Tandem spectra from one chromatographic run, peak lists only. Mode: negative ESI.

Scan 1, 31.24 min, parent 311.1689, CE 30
311.1686 (100)
183.0110 (7)
174.9551 (5)
130.9827 (4)
100.8977 (3)
81.0858 (3)
63.0030 (3)

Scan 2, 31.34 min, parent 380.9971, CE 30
130.9915 (100)
230.9868 (88)
254.7898 (73)
380.9993 (68)
352.3809 (67)
181.0196 (66)

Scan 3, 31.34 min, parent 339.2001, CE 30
339.1995 (100)
183.0122 (8)
107.0694 (5)
190.9508 (5)
55.9746 (4)

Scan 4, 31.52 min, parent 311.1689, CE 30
311.1689 (100)
183.0112 (12)
174.9550 (6)
238.0853 (5)
154.8088 (4)
130.9822 (4)
211.0137 (4)
182.8343 (4)
110.1104 (3)
64.9863 (3)

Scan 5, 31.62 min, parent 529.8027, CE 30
249.2385 (100)
262.1298 (82)
70.9507 (79)
88.1156 (75)

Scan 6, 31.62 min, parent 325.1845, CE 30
325.1839 (100)
279.8561 (15)
183.0113 (8)
212.8792 (6)
212.1428 (5)
146.9594 (5)
106.1259 (5)
161.1134 (5)

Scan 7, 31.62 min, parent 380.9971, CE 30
91.5737 (100)
169.1393 (38)
137.1451 (34)
369.5781 (32)
105.6071 (32)
82.6267 (31)
58.0927 (29)

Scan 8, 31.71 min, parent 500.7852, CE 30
311.2470 (100)
444.1323 (96)
386.4553 (94)
419.1261 (89)
68.9513 (71)

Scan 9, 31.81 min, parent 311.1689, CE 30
311.1691 (100)
183.0114 (9)
154.8468 (5)
174.9552 (4)
93.9635 (4)
158.9779 (4)
130.9823 (3)

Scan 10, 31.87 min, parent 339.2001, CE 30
339.1989 (100)
252.0574 (6)
246.7553 (6)
181.0792 (6)
90.9875 (5)
61.9940 (5)
74.0139 (5)

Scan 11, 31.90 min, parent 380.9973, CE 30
91.5768 (100)
130.9913 (74)
80.7001 (41)
172.1441 (39)
55.5554 (36)
57.5489 (33)
67.5209 (31)

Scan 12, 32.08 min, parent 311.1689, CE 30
311.1685 (100)
183.0114 (8)
199.8711 (5)
146.9598 (5)
175.0289 (4)
92.9271 (4)
223.8830 (4)
275.2482 (3)

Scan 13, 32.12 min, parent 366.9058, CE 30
91.5770 (100)
74.2219 (42)
174.9560 (39)
132.7976 (36)
91.5722 (34)
120.7736 (33)
124.8790 (32)
67.3189 (31)
58.1548 (27)
79.1118 (26)

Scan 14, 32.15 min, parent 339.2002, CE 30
339.2000 (100)
302.8802 (5)
156.9985 (5)
183.0126 (5)
309.7438 (4)

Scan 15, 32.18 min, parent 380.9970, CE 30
180.9888 (100)
324.2819 (78)
314.7991 (71)
177.0444 (68)
88.0137 (61)
210.9967 (60)
68.9947 (59)
68.9987 (57)

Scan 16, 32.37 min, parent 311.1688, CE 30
311.1686 (100)
183.0108 (9)
174.9541 (4)
117.0105 (3)

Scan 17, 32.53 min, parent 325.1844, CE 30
325.1844 (100)
279.8564 (14)
183.0113 (6)
174.9546 (5)
253.1423 (4)
149.9743 (4)

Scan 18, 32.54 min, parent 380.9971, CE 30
91.5762 (100)
174.9552 (33)
207.3216 (30)
142.8321 (30)
221.4711 (29)
60.2040 (29)
59.0171 (26)
61.4208 (25)

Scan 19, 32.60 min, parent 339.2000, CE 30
339.2000 (100)
91.5782 (13)
91.5728 (12)
183.0108 (9)
264.8541 (7)

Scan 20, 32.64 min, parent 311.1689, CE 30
311.1682 (100)
183.0111 (8)
174.9541 (5)
158.9768 (5)
199.1173 (5)
237.0336 (4)
229.1575 (4)
192.8401 (4)

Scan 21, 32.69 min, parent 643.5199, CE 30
124.0156 (100)
643.5165 (55)
166.0049 (6)
134.0917 (6)
152.8716 (6)
276.3083 (6)

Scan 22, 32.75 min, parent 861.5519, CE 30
281.2483 (100)
861.5616 (86)
666.7867 (56)
562.3629 (56)
484.0202 (54)
292.7099 (49)
483.9113 (49)
127.0418 (47)

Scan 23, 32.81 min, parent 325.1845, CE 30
325.1845 (100)
279.8562 (17)
183.0110 (9)
296.0066 (4)

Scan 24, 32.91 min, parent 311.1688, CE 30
311.1687 (100)
183.0112 (9)
158.9771 (4)
69.8826 (3)
66.0408 (3)

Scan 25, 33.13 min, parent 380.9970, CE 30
130.9911 (100)
105.0139 (79)
353.6512 (78)
343.1610 (76)
338.6544 (73)
232.2090 (68)
281.3514 (66)
67.0547 (66)
147.0005 (62)
64.9239 (53)

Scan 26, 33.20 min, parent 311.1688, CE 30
311.1686 (100)
183.0110 (6)
174.9552 (6)
130.9817 (3)
170.8421 (3)
182.9000 (3)
163.1675 (3)
63.9419 (2)

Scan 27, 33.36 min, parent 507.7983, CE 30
199.8504 (100)
448.0958 (71)
405.7987 (67)
196.0464 (66)
74.8801 (65)
156.9339 (61)
380.0359 (60)
237.2285 (58)
285.0844 (57)
115.9189 (52)

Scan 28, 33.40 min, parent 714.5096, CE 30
253.2170 (100)
281.2480 (45)
253.1930 (11)
254.2218 (8)
216.1078 (8)
579.6680 (8)
277.8129 (6)
140.8469 (6)
59.0135 (5)
61.9854 (5)

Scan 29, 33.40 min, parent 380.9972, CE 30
180.9879 (100)
91.5729 (74)
99.9240 (73)
91.5777 (71)
139.8468 (55)
100.7180 (45)
69.3374 (44)
81.7814 (43)
78.7466 (41)
69.8278 (38)

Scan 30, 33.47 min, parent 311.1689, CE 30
311.1686 (100)
91.5754 (11)
262.0055 (5)
183.0104 (5)
292.4799 (4)
51.8611 (3)
50.3503 (3)
55.2510 (3)

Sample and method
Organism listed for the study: Reticulitermes speratus
Acquired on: Q Exactive
Sample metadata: organism: Reticulitermes speratus; isolate: QF_MT552; tissue: Queen food
